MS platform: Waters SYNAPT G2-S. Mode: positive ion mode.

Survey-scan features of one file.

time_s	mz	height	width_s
336	277.106	9.2e1	6
337	138.983	2.4e2	9
337	140.962	1.8e2	13
337	101.933	1.3e2	15
337	137.958	4.6e2	6
337	181.929	3.5e2	8
337	260.935	2.1e2	6
338	156.037	5.4e2	13
338	179.058	1.6e2	10
338	131.946	1.5e2	10
338	193.158	1.4e2	8
338	111.085	9.7e1	5
339	200.142	6.7e2	8
339	197.125	3.1e2	13
339	126.982	3.0e2	8
339	136.925	2.8e2	20
339	139.957	1.7e2	20
340	140.996	3.0e2	9
340	133.058	1.8e2	8
340	123.074	1.1e2	12
342	125.980	4.1e2	25
342	284.237	3.8e2	22
342	209.978	2.3e2	6
342	145.030	1.4e2	21
343	114.085	4.1e2	29
343	179.061	1.4e2	12
344	167.913	2.5e2	11
344	138.966	2.3e2	18
344	97.954	1.7e2	29
345	192.141	3.4e2	4
345	174.144	2.0e2	15
345	112.966	1.2e2	6
345	173.076	4.0e2	6
345	215.086	3.7e2	7
345	275.050	2.8e2	5
345	125.101	1.3e2	13
345	156.956	1.2e2	8
346	174.122	1.5e2	6
347	137.959	5.9e2	4
347	199.177	2.9e2	7
